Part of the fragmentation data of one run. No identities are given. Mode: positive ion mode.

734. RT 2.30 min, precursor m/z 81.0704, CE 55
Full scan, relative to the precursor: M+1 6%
{"mz_array": [53.0030, 53.0394, 54.0428, 65.0393, 66.0471, 79.0548, 81.0704], "intensity_array": [2, 18, 2, 3, 3, 71, 100]}

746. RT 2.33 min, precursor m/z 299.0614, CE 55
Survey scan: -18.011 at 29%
{"mz_array": [61.0114, 73.0475, 91.0578, 92.0571, 93.0546, 166.2057, 225.0217, 225.0427, 226.0442, 227.0402, 266.9991, 267.9980, 268.2982, 268.9974, 283.0292, 284.0299, 285.0280, 299.0595], "intensity_array": [7, 55, 100, 8, 7, 5, 5, 7, 7, 8, 61, 47, 6, 73, 56, 38, 37, 41]}

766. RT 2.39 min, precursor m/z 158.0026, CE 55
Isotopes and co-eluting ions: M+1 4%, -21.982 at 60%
{"mz_array": [53.0394, 55.9352, 71.9300, 72.9378, 78.9976, 90.9481, 95.0495, 97.0079, 106.9921, 107.9507, 120.0236, 125.0025, 125.9609, 128.9506, 146.9615, 148.0184], "intensity_array": [2, 19, 2, 9, 26, 3, 3, 100, 18, 2, 3, 47, 2, 4, 3, 2]}

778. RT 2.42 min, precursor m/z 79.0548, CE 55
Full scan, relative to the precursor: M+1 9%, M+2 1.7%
{"mz_array": [50.0160, 51.0238, 53.0394, 54.0427, 55.0188, 61.0115, 62.0192, 63.9985, 77.0392, 79.0548], "intensity_array": [1, 3, 33, 1, 2, 3, 1, 10, 4, 100]}

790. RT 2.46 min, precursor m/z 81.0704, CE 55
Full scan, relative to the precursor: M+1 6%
{"mz_array": [53.0030, 53.0394, 65.0393, 66.0472, 79.0548, 81.0704], "intensity_array": [3, 16, 3, 3, 73, 100]}

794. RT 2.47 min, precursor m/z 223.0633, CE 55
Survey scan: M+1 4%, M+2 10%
{"mz_array": [53.0395, 73.0474, 79.0549, 79.0879, 91.0581, 93.0368, 93.0702, 95.0499, 119.0490, 149.0226, 169.0343, 190.9990, 195.0790, 207.0314, 209.0111, 210.0114, 211.1810, 214.9852], "intensity_array": [2, 37, 3, 2, 48, 2, 23, 3, 4, 2, 12, 4, 3, 6, 100, 14, 2, 5]}

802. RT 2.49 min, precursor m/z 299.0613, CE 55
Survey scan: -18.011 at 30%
{"mz_array": [68.9604, 73.0475, 76.0576, 91.0578, 93.0542, 225.0435, 266.9986, 267.9986, 268.9959, 270.7354, 283.0298, 284.0295, 285.0279, 299.0612], "intensity_array": [7, 47, 8, 100, 12, 8, 35, 35, 59, 8, 42, 31, 45, 14]}

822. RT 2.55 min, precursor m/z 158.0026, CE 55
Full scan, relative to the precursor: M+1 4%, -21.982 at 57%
{"mz_array": [53.0394, 55.9352, 60.9873, 71.9300, 72.9377, 78.9976, 90.9482, 95.0495, 97.0079, 99.0443, 106.9921, 120.0235, 125.0025, 128.9507, 146.9611, 148.0185], "intensity_array": [2, 16, 3, 2, 9, 24, 4, 3, 100, 11, 17, 4, 48, 3, 2, 2]}

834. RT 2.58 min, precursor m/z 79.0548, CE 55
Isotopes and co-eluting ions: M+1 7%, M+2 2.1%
{"mz_array": [50.0160, 51.0238, 53.0394, 54.0427, 55.0187, 61.0114, 63.9985, 77.0391, 79.0548], "intensity_array": [1, 4, 33, 1, 1, 2, 9, 4, 100]}

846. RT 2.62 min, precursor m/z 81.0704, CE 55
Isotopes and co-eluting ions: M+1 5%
{"mz_array": [53.0031, 53.0394, 55.0551, 65.0393, 66.0472, 79.0548, 81.0704], "intensity_array": [2, 17, 2, 3, 2, 68, 100]}

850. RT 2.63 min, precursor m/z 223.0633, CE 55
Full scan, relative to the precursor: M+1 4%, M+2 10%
{"mz_array": [73.0474, 75.0268, 79.0551, 91.0580, 93.0702, 149.0239, 165.0552, 169.0340, 190.9997, 196.9739, 207.0305, 209.0111, 210.0102], "intensity_array": [36, 3, 5, 53, 16, 3, 3, 7, 4, 4, 12, 100, 11]}

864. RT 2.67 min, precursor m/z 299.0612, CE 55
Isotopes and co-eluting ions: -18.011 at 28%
{"mz_array": [73.0474, 74.0469, 91.0577, 92.0570, 93.0547, 223.0263, 225.0428, 226.0426, 227.0412, 266.9980, 267.9985, 268.9959, 283.0291, 284.0317, 285.0285, 286.0296, 287.0099, 299.0614], "intensity_array": [55, 4, 100, 5, 9, 6, 16, 9, 4, 38, 55, 61, 45, 35, 52, 6, 5, 31]}

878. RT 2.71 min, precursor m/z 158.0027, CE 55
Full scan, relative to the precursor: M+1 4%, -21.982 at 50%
{"mz_array": [53.0394, 55.9352, 60.9873, 72.9378, 78.9976, 90.9481, 95.0494, 97.0080, 106.9921, 112.0218, 120.0235, 125.0025, 128.9505], "intensity_array": [3, 16, 3, 8, 26, 3, 3, 100, 20, 3, 5, 46, 3]}

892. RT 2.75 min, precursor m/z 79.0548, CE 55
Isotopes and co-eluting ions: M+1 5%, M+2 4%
{"mz_array": [50.0159, 51.0238, 53.0394, 54.0428, 55.0187, 61.0114, 62.0192, 63.9985, 72.9377, 77.0392, 79.0548], "intensity_array": [1, 4, 32, 1, 2, 3, 1, 10, 1, 4, 100]}

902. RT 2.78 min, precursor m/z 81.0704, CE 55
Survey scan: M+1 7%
{"mz_array": [53.0030, 53.0394, 65.0393, 66.0472, 79.0548, 81.0704], "intensity_array": [2, 15, 3, 3, 74, 100]}

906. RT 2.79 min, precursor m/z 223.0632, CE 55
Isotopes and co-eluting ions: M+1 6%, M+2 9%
{"mz_array": [61.0111, 73.0475, 75.0266, 79.0548, 91.0580, 93.0702, 169.0336, 190.8050, 190.9983, 196.9745, 207.0315, 209.0113, 210.0108], "intensity_array": [3, 29, 3, 3, 57, 16, 6, 3, 6, 4, 12, 100, 12]}

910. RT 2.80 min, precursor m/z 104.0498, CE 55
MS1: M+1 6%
{"mz_array": [51.0237, 53.0394, 55.0187, 77.0393, 81.0341, 95.0495, 96.0530, 104.0497], "intensity_array": [1, 9, 1, 1, 1, 13, 1, 100]}

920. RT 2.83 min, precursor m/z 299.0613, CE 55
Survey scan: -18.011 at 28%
{"mz_array": [73.0475, 91.0577, 93.0549, 160.0542, 206.1268, 225.0426, 226.0428, 227.0207, 229.1129, 257.1083, 266.9976, 267.9992, 268.9970, 283.0306, 284.0298, 285.0285, 286.0286, 299.0597], "intensity_array": [78, 100, 9, 10, 9, 28, 11, 10, 15, 8, 58, 81, 59, 44, 62, 67, 10, 37]}

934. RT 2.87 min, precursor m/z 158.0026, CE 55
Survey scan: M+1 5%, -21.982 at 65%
{"mz_array": [53.0395, 55.9352, 60.9871, 72.9378, 78.9976, 90.9481, 95.0494, 97.0079, 106.9922, 120.0236, 125.0025, 128.9505], "intensity_array": [2, 17, 3, 7, 26, 3, 3, 100, 17, 3, 46, 4]}

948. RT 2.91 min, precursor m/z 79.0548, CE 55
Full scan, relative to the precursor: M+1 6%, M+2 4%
{"mz_array": [50.0159, 51.0238, 53.0394, 54.0428, 55.0186, 61.0114, 62.0192, 63.9985, 77.0392, 79.0548], "intensity_array": [1, 4, 35, 1, 2, 3, 1, 10, 5, 100]}

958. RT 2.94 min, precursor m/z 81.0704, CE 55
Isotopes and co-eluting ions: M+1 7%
{"mz_array": [53.0031, 53.0394, 55.0550, 65.0394, 66.0471, 79.0548, 81.0704], "intensity_array": [2, 14, 2, 3, 3, 69, 100]}

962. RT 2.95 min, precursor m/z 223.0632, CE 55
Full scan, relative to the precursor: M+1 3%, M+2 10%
{"mz_array": [73.0474, 75.0265, 91.0580, 93.0703, 121.0646, 169.0340, 172.9023, 196.9756, 207.0303, 209.0111, 210.0117, 214.9839], "intensity_array": [37, 4, 51, 13, 3, 10, 3, 3, 5, 100, 5, 9]}

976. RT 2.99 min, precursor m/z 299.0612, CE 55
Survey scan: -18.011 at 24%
{"mz_array": [56.8905, 73.0474, 75.0444, 91.0578, 93.0545, 160.0546, 223.0267, 225.0431, 226.0445, 266.9977, 267.9986, 268.9969, 275.1176, 283.0295, 284.0299, 285.0285, 299.0610], "intensity_array": [4, 56, 5, 100, 9, 49, 7, 18, 6, 45, 43, 59, 6, 44, 35, 39, 22]}

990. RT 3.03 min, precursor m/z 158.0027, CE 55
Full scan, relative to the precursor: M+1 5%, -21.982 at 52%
{"mz_array": [53.0394, 55.9352, 57.0707, 60.9873, 72.9377, 78.9976, 90.9481, 95.0496, 97.0079, 106.9921, 120.0235, 125.0025, 128.9506], "intensity_array": [3, 15, 3, 2, 7, 26, 3, 3, 100, 15, 4, 45, 3]}

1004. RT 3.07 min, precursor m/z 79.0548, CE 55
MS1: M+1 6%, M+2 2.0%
{"mz_array": [50.0159, 51.0238, 53.0394, 54.0428, 55.0187, 61.0115, 62.0193, 63.9985, 72.9378, 77.0391, 79.0548], "intensity_array": [1, 4, 33, 1, 2, 3, 1, 10, 1, 5, 100]}

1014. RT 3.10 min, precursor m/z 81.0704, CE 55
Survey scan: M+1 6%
{"mz_array": [53.0031, 53.0394, 55.0551, 65.0393, 66.0471, 79.0548, 81.0704], "intensity_array": [3, 17, 2, 3, 2, 72, 100]}

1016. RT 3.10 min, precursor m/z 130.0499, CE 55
{"mz_array": [86.0968, 88.0398, 88.1125, 89.1159, 97.0078], "intensity_array": [4, 4, 100, 3, 5]}

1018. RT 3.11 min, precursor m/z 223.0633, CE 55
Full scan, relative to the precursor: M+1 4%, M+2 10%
{"mz_array": [73.0475, 79.0546, 91.0580, 93.0702, 116.1531, 121.0650, 130.8960, 133.8483, 169.0345, 171.0139, 191.0009, 207.0308, 209.0112, 210.0116, 214.9854], "intensity_array": [24, 3, 50, 13, 3, 3, 2, 3, 6, 5, 3, 9, 100, 14, 10]}

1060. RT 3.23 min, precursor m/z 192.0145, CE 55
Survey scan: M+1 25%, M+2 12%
{"mz_array": [58.9958, 61.0114, 73.0291, 86.0064, 86.9904, 88.0220, 89.0254, 97.0079, 100.0219, 105.0008, 112.0216, 130.0320, 132.0112, 146.0091, 146.0264, 151.0179, 174.0181, 192.0149], "intensity_array": [69, 10, 3, 5, 33, 100, 16, 8, 22, 16, 5, 3, 6, 2, 3, 5, 3, 4]}

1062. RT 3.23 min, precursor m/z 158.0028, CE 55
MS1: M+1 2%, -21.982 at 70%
{"mz_array": [53.0394, 55.9352, 57.0707, 60.9872, 72.0450, 72.9378, 78.9976, 90.9482, 95.0495, 97.0080, 106.9922, 120.0238, 125.0025, 128.9503, 148.0184], "intensity_array": [4, 14, 3, 3, 2, 5, 21, 4, 4, 100, 18, 4, 46, 3, 2]}

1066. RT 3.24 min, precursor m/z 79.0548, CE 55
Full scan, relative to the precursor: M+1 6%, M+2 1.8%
{"mz_array": [50.0159, 51.0238, 53.0394, 54.0428, 55.0187, 61.0114, 63.9985, 77.0391, 79.0548], "intensity_array": [1, 4, 35, 1, 2, 3, 10, 5, 100]}

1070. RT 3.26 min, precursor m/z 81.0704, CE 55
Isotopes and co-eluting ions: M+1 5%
{"mz_array": [53.0031, 53.0394, 54.0428, 55.0551, 65.0393, 66.0471, 79.0548, 81.0704], "intensity_array": [2, 17, 1, 2, 3, 3, 73, 100]}

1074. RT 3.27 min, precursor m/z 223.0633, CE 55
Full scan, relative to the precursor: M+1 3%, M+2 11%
{"mz_array": [73.0473, 79.0548, 86.1119, 87.9245, 91.0581, 93.0703, 116.8405, 121.0646, 151.0253, 169.0347, 190.9992, 207.0325, 209.0110, 210.0124], "intensity_array": [40, 16, 3, 3, 53, 26, 3, 4, 3, 14, 4, 7, 100, 7]}

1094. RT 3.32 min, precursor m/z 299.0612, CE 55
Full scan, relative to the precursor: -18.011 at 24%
{"mz_array": [61.0114, 73.0475, 91.0578, 93.0545, 130.0644, 223.0255, 225.0431, 226.0416, 227.0403, 228.0234, 230.0011, 266.9977, 267.9991, 268.9966, 283.0293, 284.0302, 285.0273, 299.0616], "intensity_array": [5, 44, 100, 19, 5, 6, 10, 5, 10, 8, 5, 50, 52, 64, 44, 41, 43, 22]}

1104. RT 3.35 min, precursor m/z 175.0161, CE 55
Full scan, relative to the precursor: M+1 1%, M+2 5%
{"mz_array": [78.9975, 88.0219, 91.0546, 97.0079, 112.9886, 117.0573, 125.0024, 130.9989, 142.0646, 143.0727, 160.0883, 169.0564, 170.0594, 171.0265, 171.0624, 175.0161], "intensity_array": [2, 3, 2, 17, 11, 3, 4, 58, 2, 66, 2, 2, 4, 2, 4, 100]}

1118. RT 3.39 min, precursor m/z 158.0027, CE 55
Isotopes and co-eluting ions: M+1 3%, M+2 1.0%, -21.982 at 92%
{"mz_array": [53.0395, 55.0551, 55.9352, 57.0707, 60.9873, 69.0706, 72.9378, 78.9976, 90.9480, 95.0495, 97.0079, 106.9921, 120.0237, 125.0025, 128.9507, 146.9607], "intensity_array": [4, 2, 14, 2, 2, 2, 6, 20, 3, 5, 100, 17, 4, 43, 2, 3]}

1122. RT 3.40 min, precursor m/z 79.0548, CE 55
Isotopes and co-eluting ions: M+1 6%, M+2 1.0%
{"mz_array": [50.0160, 51.0238, 53.0394, 54.0428, 55.0187, 61.0114, 62.0192, 63.9985, 72.9378, 77.0392, 79.0548], "intensity_array": [1, 4, 34, 1, 1, 3, 1, 11, 1, 4, 100]}

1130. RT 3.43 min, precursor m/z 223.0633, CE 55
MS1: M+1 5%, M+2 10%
{"mz_array": [58.0657, 61.0112, 73.0473, 91.0581, 93.0701, 107.0493, 169.0339, 196.9753, 207.0318, 209.0108, 210.0118, 214.9846], "intensity_array": [3, 5, 32, 54, 18, 4, 4, 4, 15, 100, 13, 5]}

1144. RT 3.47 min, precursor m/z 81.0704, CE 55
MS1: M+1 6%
{"mz_array": [53.0031, 53.0394, 54.0428, 65.0393, 66.0471, 79.0548, 81.0704], "intensity_array": [2, 17, 1, 3, 2, 69, 100]}

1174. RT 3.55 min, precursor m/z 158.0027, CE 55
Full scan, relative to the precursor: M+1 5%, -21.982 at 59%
{"mz_array": [53.0394, 55.9352, 57.0707, 60.9873, 72.9378, 78.9976, 90.9481, 95.0495, 97.0079, 106.9921, 120.0236, 125.0025, 148.0184], "intensity_array": [2, 12, 2, 2, 6, 23, 3, 3, 100, 17, 4, 45, 2]}

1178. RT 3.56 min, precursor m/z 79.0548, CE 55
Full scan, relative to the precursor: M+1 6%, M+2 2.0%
{"mz_array": [50.0159, 51.0238, 53.0394, 54.0428, 55.0187, 61.0115, 62.0191, 63.9985, 77.0392, 79.0548], "intensity_array": [1, 4, 34, 1, 2, 4, 1, 11, 5, 100]}

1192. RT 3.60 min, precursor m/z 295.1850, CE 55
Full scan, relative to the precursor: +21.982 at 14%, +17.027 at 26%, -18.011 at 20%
{"mz_array": [73.0475, 98.0780, 100.0936, 113.0968, 128.1156, 138.0948, 139.1031, 141.1188, 143.1345, 153.1144, 154.1221, 156.1378, 157.1137, 168.1339, 169.1411, 170.1171, 183.1207, 184.1603], "intensity_array": [40, 54, 31, 88, 72, 45, 44, 62, 54, 56, 100, 37, 33, 48, 61, 47, 51, 54]}

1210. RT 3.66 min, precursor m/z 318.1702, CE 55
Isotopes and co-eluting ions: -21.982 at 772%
{"mz_array": [57.4741, 61.2702, 90.7472, 114.4474, 161.7230, 210.8896], "intensity_array": [87, 83, 88, 100, 88, 95]}

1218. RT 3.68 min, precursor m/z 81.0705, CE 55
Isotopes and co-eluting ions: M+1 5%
{"mz_array": [53.0031, 53.0395, 55.0551, 65.0394, 66.0471, 79.0548, 81.0705], "intensity_array": [2, 17, 2, 3, 3, 74, 100]}

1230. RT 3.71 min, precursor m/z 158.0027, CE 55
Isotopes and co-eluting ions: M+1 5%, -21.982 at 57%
{"mz_array": [53.0393, 55.9352, 60.9873, 72.0452, 72.9378, 78.9976, 95.0494, 97.0079, 106.9921, 120.0236, 125.0025, 128.9505], "intensity_array": [3, 12, 2, 2, 6, 24, 4, 100, 19, 4, 44, 3]}

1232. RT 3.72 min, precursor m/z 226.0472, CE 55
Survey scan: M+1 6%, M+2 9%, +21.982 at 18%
{"mz_array": [74.0518, 76.0221, 88.0672, 90.9675, 102.9850, 118.0321, 118.9621, 119.0358, 120.0389, 136.9728, 154.0647, 181.0757, 199.0862], "intensity_array": [11, 2, 13, 8, 4, 4, 10, 4, 100, 2, 4, 10, 21]}

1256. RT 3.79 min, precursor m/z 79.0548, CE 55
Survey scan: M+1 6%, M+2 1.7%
{"mz_array": [50.0160, 51.0238, 53.0394, 54.0427, 55.0187, 61.0114, 62.0192, 63.9985, 72.9378, 77.0392, 79.0548], "intensity_array": [1, 4, 32, 1, 2, 4, 1, 12, 1, 5, 100]}

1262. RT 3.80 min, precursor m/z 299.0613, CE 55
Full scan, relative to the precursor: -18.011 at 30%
{"mz_array": [65.0832, 73.0475, 91.0578, 92.0570, 93.0549, 103.9487, 223.9479, 225.0411, 226.0430, 227.0405, 263.7581, 266.9977, 267.9970, 268.9968, 283.0298, 284.0304, 285.0279, 299.0606], "intensity_array": [5, 48, 100, 9, 9, 5, 6, 7, 11, 9, 6, 49, 49, 62, 40, 47, 39, 31]}

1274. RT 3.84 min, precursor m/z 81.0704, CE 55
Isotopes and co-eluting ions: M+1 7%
{"mz_array": [53.0030, 53.0394, 54.0427, 55.0551, 65.0393, 66.0471, 79.0548, 81.0704], "intensity_array": [2, 18, 2, 2, 3, 3, 73, 100]}

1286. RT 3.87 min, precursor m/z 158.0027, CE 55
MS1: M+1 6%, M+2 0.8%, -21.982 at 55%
{"mz_array": [53.0394, 55.9352, 60.9873, 72.0450, 72.9377, 78.9976, 90.9481, 95.0495, 97.0079, 106.9921, 120.0235, 125.0025, 128.9509, 146.9611], "intensity_array": [3, 10, 2, 2, 6, 22, 3, 3, 100, 20, 3, 47, 2, 2]}

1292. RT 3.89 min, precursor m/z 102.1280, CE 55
{"mz_array": [53.0031, 55.0551, 57.0707, 58.0659, 59.0499, 60.0816, 60.9872, 61.0292, 69.0342, 72.0816, 73.0654, 74.0607, 74.0687, 74.0970, 78.9976, 97.0079, 102.1280], "intensity_array": [2, 7, 6, 6, 13, 6, 8, 3, 6, 2, 57, 14, 9, 13, 20, 100, 58]}

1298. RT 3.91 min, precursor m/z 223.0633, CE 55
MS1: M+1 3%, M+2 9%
{"mz_array": [57.0707, 73.0474, 79.0547, 87.9334, 91.0581, 93.0700, 118.0316, 151.0244, 165.0542, 169.0344, 171.0137, 190.9977, 196.9748, 204.9426, 207.0308, 209.0113, 210.0124, 214.9849], "intensity_array": [3, 41, 3, 3, 50, 27, 3, 4, 3, 7, 3, 3, 5, 3, 14, 100, 5, 4]}

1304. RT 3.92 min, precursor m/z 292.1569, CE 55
{"mz_array": [98.0780, 113.0969, 124.0844, 126.1000, 128.1156, 138.0948, 139.1030, 141.1190, 152.1061, 153.1142, 154.1219, 164.1017, 168.1010, 169.1410, 170.1171, 178.1131, 180.1287, 198.1398], "intensity_array": [71, 30, 29, 41, 35, 48, 63, 35, 52, 100, 35, 46, 30, 30, 34, 31, 41, 39]}

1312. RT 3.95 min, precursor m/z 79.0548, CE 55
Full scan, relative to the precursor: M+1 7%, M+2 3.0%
{"mz_array": [50.0159, 51.0238, 53.0394, 54.0428, 55.0187, 61.0114, 62.0192, 63.9985, 77.0391, 79.0548], "intensity_array": [1, 4, 33, 1, 2, 3, 1, 11, 4, 100]}

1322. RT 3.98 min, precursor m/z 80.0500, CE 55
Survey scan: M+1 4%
{"mz_array": [51.0238, 53.0030, 53.0394, 54.0427, 55.0187, 61.0114, 63.9985, 65.0392, 66.0473, 77.0392, 80.0500], "intensity_array": [2, 1, 18, 1, 1, 1, 3, 1, 1, 2, 100]}

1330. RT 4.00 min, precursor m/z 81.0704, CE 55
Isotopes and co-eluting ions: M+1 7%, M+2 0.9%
{"mz_array": [53.0031, 53.0394, 54.0428, 65.0392, 66.0471, 79.0548, 81.0704], "intensity_array": [2, 17, 2, 3, 3, 72, 100]}

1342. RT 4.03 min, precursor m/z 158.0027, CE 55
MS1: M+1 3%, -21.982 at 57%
{"mz_array": [53.0394, 55.9352, 60.9872, 72.0451, 72.9378, 78.9976, 90.9480, 95.0495, 97.0079, 106.9921, 120.0234, 125.0025], "intensity_array": [3, 10, 2, 2, 5, 22, 2, 4, 100, 16, 4, 46]}

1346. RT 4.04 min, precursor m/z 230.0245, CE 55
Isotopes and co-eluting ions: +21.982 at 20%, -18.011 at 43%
{"mz_array": [62.0519, 70.0659, 74.0065, 74.0518, 78.9677, 88.0672, 89.0253, 90.9674, 96.9237, 105.9781, 106.9622, 107.9938, 118.0232, 120.0388, 122.9392, 125.0709, 152.0105, 181.0972], "intensity_array": [4, 3, 100, 3, 14, 9, 8, 5, 5, 3, 19, 55, 13, 39, 8, 3, 7, 3]}

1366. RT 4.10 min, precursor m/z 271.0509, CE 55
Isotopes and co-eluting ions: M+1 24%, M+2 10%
{"mz_array": [55.0551, 57.0707, 69.0706, 70.0659, 74.0065, 78.0378, 86.0605, 88.0671, 89.0253, 107.9938, 116.0166, 118.0234, 118.0322, 120.0390, 122.0546, 150.0040, 152.0107, 160.0550], "intensity_array": [8, 16, 7, 6, 100, 5, 7, 8, 6, 56, 10, 11, 36, 30, 5, 14, 15, 7]}

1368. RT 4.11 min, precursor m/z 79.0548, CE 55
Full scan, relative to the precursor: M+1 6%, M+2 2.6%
{"mz_array": [50.0159, 51.0238, 53.0394, 54.0427, 55.0186, 61.0114, 62.0193, 63.9984, 77.0391, 79.0548], "intensity_array": [1, 4, 34, 1, 1, 3, 1, 11, 4, 100]}

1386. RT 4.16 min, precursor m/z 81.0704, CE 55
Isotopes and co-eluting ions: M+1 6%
{"mz_array": [53.0031, 53.0394, 65.0393, 66.0471, 79.0548, 81.0704], "intensity_array": [2, 15, 3, 3, 68, 100]}

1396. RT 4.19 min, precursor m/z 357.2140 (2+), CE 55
{"mz_array": [58.0659, 81.0704, 84.0813, 87.0443, 91.0579, 95.0858, 99.0444, 101.0236, 102.0916, 114.5652, 115.0390, 123.1168, 143.0939, 145.0493, 159.0648, 187.1230, 202.1074, 216.1228], "intensity_array": [37, 94, 88, 10, 33, 10, 100, 10, 50, 35, 54, 62, 39, 58, 71, 11, 57, 50]}

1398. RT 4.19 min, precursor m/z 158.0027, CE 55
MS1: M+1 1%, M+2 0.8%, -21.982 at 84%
{"mz_array": [53.0394, 55.9352, 57.0707, 60.9872, 72.9378, 78.9976, 90.9482, 95.0495, 97.0079, 106.9921, 120.0237, 125.0025, 128.9508, 130.0648], "intensity_array": [2, 11, 2, 2, 6, 21, 2, 4, 100, 17, 4, 42, 2, 3]}

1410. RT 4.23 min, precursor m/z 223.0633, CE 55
{"mz_array": [57.0707, 71.8949, 73.0474, 75.0264, 79.0550, 91.0580, 93.0703, 121.0645, 134.9308, 169.0341, 190.9988, 191.8587, 207.0305, 209.0111, 210.0130, 214.9865], "intensity_array": [4, 3, 37, 4, 4, 47, 22, 4, 3, 14, 4, 3, 8, 100, 7, 8]}

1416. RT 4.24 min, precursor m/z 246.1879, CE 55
{"mz_array": [98.0781, 100.0938, 103.0851, 113.0969, 128.1158, 138.0953, 139.1031, 141.1191, 152.1072, 153.1144, 154.1222, 156.1377, 167.1253, 168.1343, 169.1412, 170.1488, 183.1525, 199.1792], "intensity_array": [21, 11, 13, 39, 36, 13, 21, 12, 12, 91, 50, 13, 15, 20, 100, 14, 23, 34]}

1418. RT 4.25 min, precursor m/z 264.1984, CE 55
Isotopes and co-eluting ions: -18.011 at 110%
{"mz_array": [59.0684, 85.0748, 98.0781, 100.0936, 101.0695, 113.0968, 115.1124, 116.0884, 126.0999, 128.1157, 141.1190, 143.1344, 153.1144, 154.1222, 156.1379, 158.1535, 169.1412, 187.1517], "intensity_array": [18, 19, 38, 28, 27, 76, 43, 19, 17, 100, 22, 36, 27, 19, 34, 32, 42, 28]}

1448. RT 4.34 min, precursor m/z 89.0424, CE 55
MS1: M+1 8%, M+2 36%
{"mz_array": [53.0030, 55.0551, 61.0114, 61.0292, 62.0149, 71.0498, 72.0451, 89.0424], "intensity_array": [4, 3, 100, 76, 2, 2, 3, 65]}

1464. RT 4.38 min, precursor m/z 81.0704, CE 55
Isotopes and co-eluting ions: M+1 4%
{"mz_array": [53.0031, 53.0394, 55.0551, 65.0393, 66.0471, 79.0548, 81.0704], "intensity_array": [2, 17, 2, 3, 3, 70, 100]}

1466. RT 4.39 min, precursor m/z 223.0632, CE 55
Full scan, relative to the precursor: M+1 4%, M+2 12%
{"mz_array": [57.0707, 61.0111, 73.0475, 79.0547, 91.0581, 93.0372, 93.0703, 97.0078, 146.0632, 169.0340, 196.9752, 207.0321, 209.0112, 210.0117, 214.9853], "intensity_array": [2, 4, 36, 5, 56, 4, 22, 10, 10, 13, 4, 6, 100, 11, 5]}

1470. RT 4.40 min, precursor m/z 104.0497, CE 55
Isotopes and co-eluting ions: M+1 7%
{"mz_array": [51.0238, 53.0394, 55.0187, 77.0392, 81.0341, 95.0495, 104.0497], "intensity_array": [1, 10, 1, 1, 1, 14, 100]}

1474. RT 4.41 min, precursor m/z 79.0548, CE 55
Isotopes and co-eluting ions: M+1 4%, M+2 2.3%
{"mz_array": [50.0159, 51.0238, 53.0030, 53.0394, 54.0427, 55.0187, 61.0115, 62.0193, 63.9985, 77.0392, 79.0548], "intensity_array": [1, 4, 1, 30, 1, 2, 3, 1, 10, 5, 100]}

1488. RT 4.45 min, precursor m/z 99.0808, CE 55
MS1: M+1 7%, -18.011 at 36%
{"mz_array": [53.0394, 55.0551, 57.0344, 79.0548, 81.0705, 82.0738, 99.0808], "intensity_array": [3, 19, 4, 27, 100, 6, 17]}

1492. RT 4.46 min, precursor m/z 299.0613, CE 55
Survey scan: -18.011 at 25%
{"mz_array": [73.0475, 91.0579, 92.0568, 93.0546, 225.0431, 226.0413, 227.0405, 229.0218, 266.9986, 267.9991, 268.9957, 283.0303, 284.0314, 285.0282, 299.0610], "intensity_array": [46, 100, 6, 9, 9, 10, 8, 6, 48, 58, 65, 37, 40, 44, 25]}

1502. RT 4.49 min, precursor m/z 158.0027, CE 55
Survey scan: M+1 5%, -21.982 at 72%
{"mz_array": [53.0394, 55.9353, 57.0707, 72.0451, 72.9378, 78.9976, 95.0495, 97.0080, 106.9921, 120.0239, 125.0025, 128.9507, 148.0184], "intensity_array": [4, 8, 2, 2, 4, 20, 6, 100, 16, 4, 46, 2, 2]}

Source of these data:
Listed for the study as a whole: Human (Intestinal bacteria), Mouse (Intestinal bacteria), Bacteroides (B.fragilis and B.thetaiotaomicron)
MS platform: Thermo Q-Exactive HF
Study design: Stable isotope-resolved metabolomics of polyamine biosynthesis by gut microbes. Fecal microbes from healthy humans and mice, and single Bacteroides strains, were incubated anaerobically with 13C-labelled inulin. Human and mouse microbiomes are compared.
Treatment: 13C-labelled inulin tracer
Time: 24 h
Method: Fmoc-derivatization-LC-HRMS
Material: culture medium supernatant
Dataset: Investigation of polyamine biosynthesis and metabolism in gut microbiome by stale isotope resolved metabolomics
